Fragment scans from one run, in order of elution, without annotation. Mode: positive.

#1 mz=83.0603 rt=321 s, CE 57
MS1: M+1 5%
         M/Z    Abundance
=========================
      56.050            5
      83.060          100

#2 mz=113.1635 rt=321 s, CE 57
         M/Z    Abundance
=========================
      68.058           19
      95.060           31
      96.089          100

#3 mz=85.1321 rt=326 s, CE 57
         M/Z    Abundance
=========================
      66.115           97
      68.129          100
      85.132           45

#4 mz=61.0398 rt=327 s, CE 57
         M/Z    Abundance
=========================
      51.471            2
      53.443            3
      54.029            2
      61.040          100

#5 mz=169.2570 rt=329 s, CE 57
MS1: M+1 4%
         M/Z    Abundance
=========================
      66.115           19
      68.130           25
      85.132          100
     169.257            2

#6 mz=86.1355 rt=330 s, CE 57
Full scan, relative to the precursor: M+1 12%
         M/Z    Abundance
=========================
      58.059           41
      58.065           77
      69.070          100
      72.079           44

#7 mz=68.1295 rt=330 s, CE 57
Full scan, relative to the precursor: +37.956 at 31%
         M/Z    Abundance
=========================
      66.115          100
      68.130            3

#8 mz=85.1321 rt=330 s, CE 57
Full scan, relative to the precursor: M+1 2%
         M/Z    Abundance
=========================
      66.115           80
      68.130          100
      85.132           51

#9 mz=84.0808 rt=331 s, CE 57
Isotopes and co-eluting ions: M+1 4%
         M/Z    Abundance
=========================
      56.050           72
      84.081          100

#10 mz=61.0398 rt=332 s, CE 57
         M/Z    Abundance
=========================
      50.760            2
      61.040          100

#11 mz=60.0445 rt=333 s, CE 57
         M/Z    Abundance
=========================
      60.045           79
      60.057           26
      60.064          100

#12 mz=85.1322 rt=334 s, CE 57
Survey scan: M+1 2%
         M/Z    Abundance
=========================
      66.115           82
      68.130          100
      85.132           50

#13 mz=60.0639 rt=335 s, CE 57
         M/Z    Abundance
=========================
      55.592            2
      60.064          100

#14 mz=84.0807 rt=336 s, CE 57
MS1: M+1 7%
         M/Z    Abundance
=========================
      56.050           48
      84.081          100

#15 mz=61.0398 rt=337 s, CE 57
         M/Z    Abundance
=========================
      50.444            2
      61.040          100

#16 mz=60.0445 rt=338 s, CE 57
         M/Z    Abundance
=========================
      59.838            1
      60.045          100
      60.058           28
      60.064          100

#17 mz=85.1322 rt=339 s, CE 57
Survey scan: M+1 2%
         M/Z    Abundance
=========================
      66.115           87
      68.129          100
      85.132           51

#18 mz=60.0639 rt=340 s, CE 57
         M/Z    Abundance
=========================
      57.645            1
      60.064          100

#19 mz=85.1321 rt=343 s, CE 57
         M/Z    Abundance
=========================
      66.115           78
      68.130          100
      85.132           44

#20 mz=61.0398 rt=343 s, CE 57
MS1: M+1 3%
         M/Z    Abundance
=========================
      60.222            2
      61.040          100

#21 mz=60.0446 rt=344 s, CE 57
         M/Z    Abundance
=========================
      60.045           94
      60.056           14
      60.058           22
      60.064          100

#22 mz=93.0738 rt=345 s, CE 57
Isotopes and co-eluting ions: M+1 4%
         M/Z    Abundance
=========================
      50.985          100
      63.638           75
      69.859           78
      71.206           86
      88.690           85

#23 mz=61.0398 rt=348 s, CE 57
         M/Z    Abundance
=========================
      61.040          100

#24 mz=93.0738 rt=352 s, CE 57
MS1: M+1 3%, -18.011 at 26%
         M/Z    Abundance
=========================
      56.129           70
      58.706           70
      60.398          100
      61.297           78
      76.800           83

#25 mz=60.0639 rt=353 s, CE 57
         M/Z    Abundance
=========================
      50.115            1
      60.064          100

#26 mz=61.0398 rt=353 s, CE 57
         M/Z    Abundance
=========================
      52.371            3
      61.040          100

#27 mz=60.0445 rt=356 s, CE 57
         M/Z    Abundance
=========================
      60.045           48
      60.056           23
      60.058           18
      60.064          100

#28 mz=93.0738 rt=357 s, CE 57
         M/Z    Abundance
=========================
      55.917           84
      75.540           93
      83.340           87
      93.074          100

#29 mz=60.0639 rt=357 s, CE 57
         M/Z    Abundance
=========================
      55.152            1
      56.663            1
      57.118            1
      60.064          100

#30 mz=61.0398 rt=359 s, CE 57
         M/Z    Abundance
=========================
      61.040          100

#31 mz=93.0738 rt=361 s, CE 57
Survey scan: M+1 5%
         M/Z    Abundance
=========================
      50.308           80
      54.802           83
      62.494           84
      85.226          100

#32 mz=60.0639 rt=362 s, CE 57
         M/Z    Abundance
=========================
      60.045           51
      60.056           29
      60.058           17
      60.064          100

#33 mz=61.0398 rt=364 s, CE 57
         M/Z    Abundance
=========================
      53.089            3
      61.040          100

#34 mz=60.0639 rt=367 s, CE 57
         M/Z    Abundance
=========================
      55.000            1
      60.064          100

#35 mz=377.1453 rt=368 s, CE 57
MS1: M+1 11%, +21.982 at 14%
         M/Z    Abundance
=========================
     103.054           15
     142.189           11
     172.087           22
     184.072           11
     243.087           24
     353.763           11
     377.145          100

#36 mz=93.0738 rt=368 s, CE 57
         M/Z    Abundance
=========================
      62.842          100

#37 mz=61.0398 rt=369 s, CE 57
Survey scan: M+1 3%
         M/Z    Abundance
=========================
      60.081            2
      61.040          100

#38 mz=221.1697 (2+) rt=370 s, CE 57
         M/Z    Abundance
=========================
      54.081            5
      56.011            5
      57.070            9
      58.065            9
      62.060            5
      67.054           12
      79.054           12
      81.070           67
      84.081           20
      95.085            8
     102.091          100
     115.962            5
     123.117           87
     128.108            5
     302.196           39
     424.304           17

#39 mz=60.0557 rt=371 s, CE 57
         M/Z    Abundance
=========================
      60.056          100
      60.064           35

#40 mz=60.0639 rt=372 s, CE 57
         M/Z    Abundance
=========================
      60.056          100
      60.081            1

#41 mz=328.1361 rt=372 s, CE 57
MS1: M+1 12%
         M/Z    Abundance
=========================
      60.056          100
      98.984            3

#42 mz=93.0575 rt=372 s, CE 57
         M/Z    Abundance
=========================
      64.597           85
      85.918           75
      93.056          100

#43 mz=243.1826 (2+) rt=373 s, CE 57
         M/Z    Abundance
=========================
      58.065            8
      62.060           14
      67.054            4
      75.199            2
      79.054            6
      81.070           22
      84.081           21
      95.086            3
     102.091          100
     103.095            3
     123.117           26
     128.107            3
     221.578            2
     226.455            2
     243.183           89
     302.196           29
     321.032            2
     424.305            5

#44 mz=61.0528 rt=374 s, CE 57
         M/Z    Abundance
=========================
      52.008            2
      61.053          100

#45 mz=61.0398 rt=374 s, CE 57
         M/Z    Abundance
=========================
      61.040           52
      61.053           98
      61.059          100

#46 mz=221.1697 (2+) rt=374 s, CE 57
         M/Z    Abundance
=========================
      57.070            5
      58.065           85
      62.060           16
      67.054            8
      79.054            7
      81.070           33
      84.081           19
      95.086            5
     102.091           80
     123.117           45
     134.734            5
     140.143            5
     221.170          100
     258.170           52
     259.172            4
     302.195           14
     380.280            8
     426.876            4

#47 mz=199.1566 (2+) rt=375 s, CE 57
         M/Z    Abundance
=========================
      55.054            8
      57.070            4
      58.065          100
      67.054            4
      69.070            5
      74.096           18
      79.054            4
      81.070           21
      83.086            3
      84.081            5
      95.086            4
     100.076            5
     123.117           25
     140.144            3
     199.158           28
     258.169           34
     259.173            3
     380.280            3

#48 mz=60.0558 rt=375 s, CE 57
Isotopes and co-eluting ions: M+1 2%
         M/Z    Abundance
=========================
      60.056          100

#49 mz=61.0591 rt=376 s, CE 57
         M/Z    Abundance
=========================
      56.575            1
      61.059          100

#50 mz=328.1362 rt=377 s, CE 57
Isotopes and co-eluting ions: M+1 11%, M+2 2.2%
         M/Z    Abundance
=========================
      60.056          100
      70.065            8

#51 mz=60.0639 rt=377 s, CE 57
         M/Z    Abundance
=========================
      60.056          100

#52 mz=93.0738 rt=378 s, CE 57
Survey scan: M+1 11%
         M/Z    Abundance
=========================
      61.104          100
      63.075           88

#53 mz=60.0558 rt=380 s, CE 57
         M/Z    Abundance
=========================
      60.056          100
      60.064           27

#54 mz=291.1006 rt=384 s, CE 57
         M/Z    Abundance
=========================
      58.995            8
      67.054            4
      82.065            2
      86.006            9
      95.049            6
      97.011            4
     112.076            3
     116.017            2
     127.021            6
     153.037            3
     159.028          100
     170.064           18
     188.073            3
     188.091            2
     189.033            3
     198.058            4
     256.064            6
     291.102           25

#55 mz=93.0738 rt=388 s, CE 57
         M/Z    Abundance
=========================
      73.839           73
      83.978           86
      90.972           67
      93.074          100

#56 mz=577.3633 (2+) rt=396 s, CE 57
         M/Z    Abundance
=========================
      95.720           21
      98.984           24
     121.028           38
     264.268          100
     264.641           24
     274.091           60
     288.326           25
     290.423           27
     302.649           39
     434.691           24
     520.507           52
     763.144           23
     767.433           28
     778.751           24
     844.602           29
     957.295           31

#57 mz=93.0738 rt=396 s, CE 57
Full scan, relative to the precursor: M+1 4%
         M/Z    Abundance
=========================
      51.168           86
      55.387           72
      60.178           75
      76.544           81
      77.187           81
      81.170          100

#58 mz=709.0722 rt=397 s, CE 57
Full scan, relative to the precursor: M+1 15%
         M/Z    Abundance
=========================
      55.058           14
      58.076           12
      60.036           12
      88.064           23
     106.963           14
     135.062           13
     177.043           35
     179.042           18
     283.049          100
     285.046           66
     336.053           37
     338.050           36

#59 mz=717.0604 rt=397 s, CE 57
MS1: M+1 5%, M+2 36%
         M/Z    Abundance
=========================
     142.051           20
     154.992           19
     172.068           22
     179.040           48
     269.124           23
     285.047           76
     287.043          100
     289.040           75
     338.049           29
     340.047           88
     342.043           62
     353.993           24
     420.198           21
     454.032           21
     634.793           25
     638.681           21

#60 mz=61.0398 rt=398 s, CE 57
         M/Z    Abundance
=========================
      53.353            5
      61.040          100

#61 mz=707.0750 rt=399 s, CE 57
         M/Z    Abundance
=========================
      51.903           15
     283.049          100
     311.724           18
     336.053           48
     348.988           17
     551.727           17
     651.557           19
     654.802           18

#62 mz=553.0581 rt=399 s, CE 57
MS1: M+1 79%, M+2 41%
         M/Z    Abundance
=========================
      87.442           45
      96.274           52
     124.708           52
     172.685           53
     218.797          100
     302.650           64

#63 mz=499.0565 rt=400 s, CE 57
         M/Z    Abundance
=========================
      70.065          100
     170.861           43
     262.724           47
     411.308           47

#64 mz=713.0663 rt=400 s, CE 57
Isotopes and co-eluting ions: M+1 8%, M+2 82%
         M/Z    Abundance
=========================
      71.037           11
      73.034            5
      88.064           17
     177.043           26
     179.040           25
     181.037            3
     184.154            3
     232.045            4
     283.050           36
     285.046          100
     287.044           60
     289.041            9
     336.053           13
     338.050           47
     340.047           37
     342.044            5
     391.050            4
     393.048            5

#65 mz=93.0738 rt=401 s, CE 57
         M/Z    Abundance
=========================
      54.997           85
      89.722          100

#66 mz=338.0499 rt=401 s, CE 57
         M/Z    Abundance
=========================
      69.952           83
      76.936           87
      91.569           99
     115.348          100
     241.964           89

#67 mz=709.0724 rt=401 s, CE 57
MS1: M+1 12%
         M/Z    Abundance
=========================
      88.064           16
     177.043           34
     179.042            9
     230.048            7
     283.050          100
     285.047           76
     336.053           48
     338.052           51

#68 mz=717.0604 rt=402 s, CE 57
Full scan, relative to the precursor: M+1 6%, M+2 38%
         M/Z    Abundance
=========================
      71.037            8
      73.034            9
      88.064           11
      90.060            7
     177.044           11
     179.040           31
     181.038           19
     285.047           55
     287.044          100
     289.040           48
     305.278            7
     338.049           30
     340.047           58
     342.044           48
     344.040            9
     709.826            9

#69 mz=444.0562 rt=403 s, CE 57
         M/Z    Abundance
=========================
      50.828           77
      51.554           71
      99.653           90
     104.906          100
     170.437           84
     403.325           89

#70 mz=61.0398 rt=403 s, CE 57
         M/Z    Abundance
=========================
      53.733            7
      55.851            9
      59.146            7
      59.202            9
      61.040          100

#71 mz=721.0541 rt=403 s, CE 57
         M/Z    Abundance
=========================
      56.178           56
      60.532           61
      73.112           69
     129.753           72
     140.798           63
     177.447           60
     179.402           58
     223.001           57
     342.044          100
     344.042           90
     391.497           65

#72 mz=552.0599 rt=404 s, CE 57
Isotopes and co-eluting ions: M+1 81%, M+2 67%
         M/Z    Abundance
=========================
      84.176           81
      89.514           70
     106.531           75
     440.590          100

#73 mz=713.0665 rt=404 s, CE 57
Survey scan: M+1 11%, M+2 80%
         M/Z    Abundance
=========================
      71.037           16
      88.064           12
      90.060            4
     177.043           22
     179.040           27
     181.038            7
     232.044            5
     283.049           41
     285.047          100
     285.083            4
     287.009            5
     287.044           67
     289.041            7
     336.051           13
     338.050           48
     340.047           34
     342.042            9
     393.048            5

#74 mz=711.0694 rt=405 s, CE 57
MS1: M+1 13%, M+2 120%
         M/Z    Abundance
=========================
      71.037           13
      88.063           13
      98.984            4
     177.044           33
     179.040           18
     230.046            4
     232.044            6
     270.032            4
     283.050           72
     285.047          100
     287.043           28
     336.053           26
     338.050           54
     340.047           19
     341.997            3
     391.051            5
     503.542            4
     557.627            4

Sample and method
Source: Homo sapiens
MS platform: Thermo Q Exactive HF hybrid Orbitrap
Study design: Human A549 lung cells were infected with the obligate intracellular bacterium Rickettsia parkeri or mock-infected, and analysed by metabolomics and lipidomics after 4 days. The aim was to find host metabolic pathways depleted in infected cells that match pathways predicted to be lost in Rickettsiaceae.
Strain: A549
Time: 4 days
Treatment: mock infection (DMEM only)
Material: A549 cells
Sample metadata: genotype: Human
Title: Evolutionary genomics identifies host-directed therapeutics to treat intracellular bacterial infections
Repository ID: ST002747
